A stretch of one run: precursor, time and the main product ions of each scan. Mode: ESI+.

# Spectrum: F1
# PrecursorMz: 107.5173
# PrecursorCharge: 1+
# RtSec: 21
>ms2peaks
67.9351 <11>
72.9373 <6>
77.0011 <3>
85.0069 <3>
86.0064 <100>
87.0039 <2>
88.0042 <31>
89.0019 <2>
90.9476 <3>
95.0116 <16>
97.0095 <29>
106.0149 <2>

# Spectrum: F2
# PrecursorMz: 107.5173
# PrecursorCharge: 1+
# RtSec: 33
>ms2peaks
67.9352 <9>
72.9373 <5>
77.0012 <3>
85.0069 <4>
86.0064 <100>
87.0040 <4>
88.0042 <19>
90.9476 <2>
95.0117 <17>
97.0095 <18>

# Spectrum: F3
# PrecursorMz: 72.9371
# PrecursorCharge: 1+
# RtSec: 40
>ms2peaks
55.0184 <3>
55.0547 <26>
55.9348 <16>
56.0499 <100>
57.0339 <37>
57.0581 <3>
59.5215 <21>
60.5206 <4>
60.9586 <11>
64.9554 <2>
68.5271 <6>
71.0294 <25>
72.9373 <89>

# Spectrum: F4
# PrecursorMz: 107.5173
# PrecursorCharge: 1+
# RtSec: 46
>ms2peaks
67.9351 <8>
72.9373 <5>
77.0011 <6>
85.0069 <3>
86.0064 <100>
87.0040 <4>
88.0042 <22>
90.9476 <3>
95.0116 <16>
97.0095 <19>
98.0072 <2>

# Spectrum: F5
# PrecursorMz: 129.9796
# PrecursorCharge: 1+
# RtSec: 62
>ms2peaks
62.9294 <10>
71.9295 <9>
72.9373 <100>
86.0964 <53>
88.0042 <13>
89.0018 <11>
90.9032 <7>
90.9476 <53>
97.0094 <12>
98.0072 <9>
99.0031 <12>
107.9504 <10>
108.9582 <19>
113.9637 <69>
115.9640 <7>
121.9661 <9>
122.0193 <26>
125.9611 <19>

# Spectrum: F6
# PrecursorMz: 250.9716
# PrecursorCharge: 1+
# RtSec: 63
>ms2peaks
84.9603 <3>
113.9650 <10>
148.9796 <3>
155.9771 <13>
203.9402 <4>
206.9818 <56>
207.9835 <58>
208.9838 <100>
219.8796 <13>
223.9821 <3>
224.9290 <3>
226.9270 <15>
226.9579 <4>
228.9227 <13>
229.9302 <4>
242.8951 <5>
246.9336 <9>
250.9706 <33>

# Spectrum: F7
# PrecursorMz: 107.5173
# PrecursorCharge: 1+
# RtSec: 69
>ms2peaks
67.9352 <9>
70.9420 <2>
72.9373 <6>
77.0012 <3>
86.0064 <100>
87.0040 <3>
88.0042 <22>
90.9475 <4>
95.0116 <16>
97.0094 <21>

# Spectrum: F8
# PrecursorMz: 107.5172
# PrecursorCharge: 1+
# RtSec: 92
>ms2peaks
67.9352 <7>
72.9374 <4>
77.0012 <4>
85.0069 <4>
86.0064 <100>
87.0040 <3>
88.0042 <17>
90.9477 <2>
95.0116 <16>
97.0095 <16>

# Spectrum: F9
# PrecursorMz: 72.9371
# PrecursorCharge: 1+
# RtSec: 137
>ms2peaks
55.0186 <4>
55.0547 <32>
55.9353 <14>
56.0499 <100>
57.0339 <42>
57.0580 <7>
57.0707 <3>
58.9986 <4>
59.5215 <34>
60.5205 <3>
60.9581 <14>
64.9553 <3>
68.5273 <12>
69.0282 <2>
71.0293 <31>
72.9373 <80>

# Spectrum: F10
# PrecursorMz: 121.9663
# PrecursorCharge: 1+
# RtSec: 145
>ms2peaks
56.9652 <24>
62.9294 <52>
64.9275 <10>
70.0127 <8>
72.9373 <10>
79.0180 <100>
80.9314 <15>
80.9396 <4>
82.9282 <3>
88.0231 <83>
90.9477 <6>
95.0491 <17>
97.0285 <5>
98.9417 <6>
103.9555 <8>
105.0699 <4>
116.9661 <5>
121.9662 <88>

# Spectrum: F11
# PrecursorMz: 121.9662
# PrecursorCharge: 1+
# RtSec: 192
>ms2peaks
56.9652 <29>
62.9294 <34>
64.9276 <6>
70.0128 <9>
72.9373 <5>
79.0180 <100>
80.9315 <6>
88.0231 <82>
90.9476 <3>
95.0491 <6>
97.0285 <4>
98.9418 <3>
103.9555 <4>
121.9661 <52>

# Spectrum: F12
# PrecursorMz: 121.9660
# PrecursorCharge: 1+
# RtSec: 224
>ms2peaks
56.9652 <32>
62.9294 <36>
64.9276 <7>
70.0128 <10>
72.9374 <7>
79.0180 <100>
80.9314 <6>
88.0232 <87>
90.9477 <3>
95.0491 <5>
97.0284 <5>
98.9419 <3>
103.9556 <5>
121.9662 <56>

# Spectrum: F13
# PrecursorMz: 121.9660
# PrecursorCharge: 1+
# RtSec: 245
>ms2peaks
56.9652 <33>
62.9294 <33>
64.9276 <5>
70.0128 <10>
72.9373 <6>
79.0180 <100>
80.9314 <4>
88.0231 <81>
90.9476 <2>
95.0490 <4>
97.0283 <4>
103.9556 <4>
121.9662 <48>

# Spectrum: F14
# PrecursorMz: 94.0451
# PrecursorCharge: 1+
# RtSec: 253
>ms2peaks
62.9300 <3>
63.9292 <2>
64.9281 <2>
71.0293 <100>
72.0281 <16>
80.0345 <31>
80.9315 <7>
81.0340 <5>
81.9961 <5>
82.9284 <5>
82.9952 <3>
84.9280 <3>
91.0011 <62>
91.9995 <50>

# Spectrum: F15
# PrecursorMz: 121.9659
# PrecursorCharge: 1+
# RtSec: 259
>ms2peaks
56.9652 <31>
62.9294 <27>
64.9276 <5>
70.0128 <10>
72.9373 <4>
79.0180 <100>
80.9314 <3>
88.0231 <80>
95.0490 <3>
97.0284 <4>
103.9555 <4>
121.9662 <43>

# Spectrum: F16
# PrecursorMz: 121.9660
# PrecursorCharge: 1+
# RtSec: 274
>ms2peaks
56.9652 <34>
62.9294 <27>
64.9276 <5>
70.0128 <11>
72.9373 <4>
79.0180 <100>
80.9314 <3>
88.0231 <78>
90.9476 <2>
95.0491 <3>
97.0283 <4>
103.9555 <4>
121.9662 <43>

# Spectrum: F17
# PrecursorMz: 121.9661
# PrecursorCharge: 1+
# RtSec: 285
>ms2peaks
56.9653 <31>
62.9295 <31>
64.9276 <6>
70.0128 <10>
72.9374 <5>
79.0180 <100>
80.9315 <3>
88.0232 <76>
90.9476 <3>
95.0492 <3>
97.0284 <5>
103.9556 <5>
121.9663 <50>

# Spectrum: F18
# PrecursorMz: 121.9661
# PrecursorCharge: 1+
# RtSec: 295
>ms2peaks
56.9652 <32>
62.9294 <42>
64.9276 <8>
70.0128 <8>
72.9374 <9>
79.0180 <100>
80.9315 <3>
80.9395 <2>
88.0232 <80>
90.9477 <5>
95.0491 <3>
97.0284 <5>
103.9555 <6>
121.9662 <70>

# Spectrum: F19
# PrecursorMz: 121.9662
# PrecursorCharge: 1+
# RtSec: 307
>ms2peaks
56.9652 <32>
62.9294 <54>
64.9276 <10>
70.0128 <10>
72.9373 <7>
79.0180 <100>
80.9315 <3>
80.9395 <2>
88.0231 <85>
90.9477 <5>
95.0491 <3>
97.0285 <6>
103.9556 <7>
121.9662 <84>

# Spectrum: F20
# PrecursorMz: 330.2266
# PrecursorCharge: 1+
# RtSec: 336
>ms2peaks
153.0034 <11>
155.0190 <18>
170.9937 <3>
171.0140 <100>
172.0169 <12>
173.0140 <4>
221.1018 <5>
223.1176 <8>
224.1225 <2>
239.0911 <2>
239.1128 <38>
240.1144 <8>
307.2112 <21>
308.2125 <7>

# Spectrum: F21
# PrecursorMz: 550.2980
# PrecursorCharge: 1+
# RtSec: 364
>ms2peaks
59.0500 <50>
87.0444 <91>
93.0705 <100>
165.2089 <52>
274.7512 <52>
282.2824 <61>
291.1249 <50>
336.9225 <59>

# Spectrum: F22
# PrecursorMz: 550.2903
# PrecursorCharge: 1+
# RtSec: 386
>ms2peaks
59.0497 <46>
87.0449 <95>
93.0703 <44>
98.8638 <38>
105.8891 <36>
180.9049 <47>
282.2824 <100>
296.2602 <73>

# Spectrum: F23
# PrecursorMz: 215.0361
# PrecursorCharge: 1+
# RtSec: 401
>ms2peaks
70.0654 <19>
121.9665 <4>
130.9683 <9>
132.0558 <6>
133.0652 <7>
134.0714 <8>
148.9792 <4>
149.9975 <5>
173.0822 <22>
174.0903 <14>
175.0977 <8>
192.0040 <19>
192.0221 <100>
193.0068 <11>
193.0249 <11>
193.0427 <11>
194.0177 <31>
215.0386 <9>

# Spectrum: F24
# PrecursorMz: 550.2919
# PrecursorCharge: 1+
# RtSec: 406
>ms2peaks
87.0450 <100>
89.9906 <19>
165.0184 <24>
381.1611 <28>
390.0406 <27>
501.4567 <26>

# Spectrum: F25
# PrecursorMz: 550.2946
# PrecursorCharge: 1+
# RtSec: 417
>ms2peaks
87.0445 <100>
323.2761 <27>
376.9402 <26>

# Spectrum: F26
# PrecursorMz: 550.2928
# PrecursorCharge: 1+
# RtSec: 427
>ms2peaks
84.9424 <32>
87.0447 <100>
92.0667 <33>
93.0710 <30>
115.0078 <31>
118.1613 <25>
169.8207 <30>
239.0597 <35>
325.7491 <36>
353.6707 <37>
386.2518 <29>
479.8765 <32>

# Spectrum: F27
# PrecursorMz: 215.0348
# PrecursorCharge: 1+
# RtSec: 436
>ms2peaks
70.0653 <25>
121.9663 <6>
130.9667 <13>
132.0559 <7>
133.0638 <11>
134.0713 <10>
148.9789 <7>
149.9976 <7>
173.0821 <26>
174.0899 <15>
175.0977 <9>
192.0040 <21>
192.0221 <100>
193.0069 <17>
193.0250 <12>
193.0426 <9>
194.0176 <34>
215.0384 <8>

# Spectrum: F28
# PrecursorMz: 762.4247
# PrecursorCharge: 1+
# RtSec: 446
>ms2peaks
91.0573 <17>
197.0118 <14>
198.9916 <8>
213.0066 <22>
214.9859 <32>
229.0012 <94>
230.0010 <15>
232.9962 <18>
247.0115 <29>
248.9901 <8>
267.0890 <17>
281.1048 <15>
283.0829 <14>
297.0995 <10>
299.0838 <9>
433.2984 <100>
434.2999 <38>
435.2979 <8>

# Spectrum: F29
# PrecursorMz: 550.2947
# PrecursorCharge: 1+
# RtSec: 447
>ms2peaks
59.0497 <36>
87.0446 <100>
90.9774 <51>
93.0705 <61>
100.9305 <39>
141.9233 <46>
298.3497 <60>

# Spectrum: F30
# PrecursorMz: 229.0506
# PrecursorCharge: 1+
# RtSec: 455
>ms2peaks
106.0400 <9>
121.9662 <14>
123.9819 <13>
130.9666 <28>
146.9978 <38>
147.0684 <22>
148.9959 <14>
162.9953 <10>
164.9944 <13>
165.0083 <100>
167.0065 <33>
186.0090 <9>
187.0980 <18>
188.0271 <15>
188.1061 <54>
190.0430 <9>
206.0201 <14>
206.0381 <14>

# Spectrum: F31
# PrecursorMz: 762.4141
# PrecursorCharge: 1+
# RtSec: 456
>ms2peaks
91.0573 <15>
197.0117 <14>
198.9913 <7>
213.0065 <25>
214.9858 <29>
229.0012 <92>
230.0012 <13>
232.9962 <16>
247.0116 <29>
248.9900 <7>
267.0893 <18>
281.1047 <20>
283.0833 <17>
297.0995 <14>
299.0827 <10>
433.2983 <100>
434.3003 <35>
435.2978 <8>

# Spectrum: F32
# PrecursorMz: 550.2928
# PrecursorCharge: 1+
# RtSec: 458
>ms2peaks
57.0705 <38>
59.0496 <34>
87.0446 <100>

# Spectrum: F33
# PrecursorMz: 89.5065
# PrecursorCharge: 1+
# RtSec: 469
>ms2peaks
55.9348 <5>
57.9352 <3>
70.9419 <2>
71.9294 <2>
72.9372 <53>
77.9987 <6>
86.0063 <4>
87.0039 <100>
88.0040 <23>

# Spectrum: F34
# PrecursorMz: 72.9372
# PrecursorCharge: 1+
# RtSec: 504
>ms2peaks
55.0183 <3>
55.0547 <26>
55.9348 <14>
56.0499 <100>
57.0340 <33>
57.0578 <7>
59.5215 <12>
60.5203 <3>
60.9581 <4>
71.0294 <12>
72.9373 <51>

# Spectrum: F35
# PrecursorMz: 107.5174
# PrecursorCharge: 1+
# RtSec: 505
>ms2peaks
67.9352 <13>
70.9420 <2>
72.9373 <9>
77.0012 <4>
79.0544 <3>
85.0069 <3>
86.0064 <100>
87.0041 <4>
88.0042 <24>
90.9476 <5>
95.0116 <17>
97.0094 <19>
98.0070 <2>
106.0149 <2>

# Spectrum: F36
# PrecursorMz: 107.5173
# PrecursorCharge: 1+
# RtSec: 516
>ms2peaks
67.9351 <9>
72.9373 <9>
77.0020 <4>
79.0544 <3>
85.0068 <2>
86.0064 <100>
87.0039 <4>
88.0042 <27>
89.0020 <2>
90.9477 <4>
95.0116 <18>
97.0095 <26>

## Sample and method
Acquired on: Q-Exactive
Run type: blank
Study: Mouse Fecal Metabolites
Keywords: Mouse, Fecal, Feces
MassIVE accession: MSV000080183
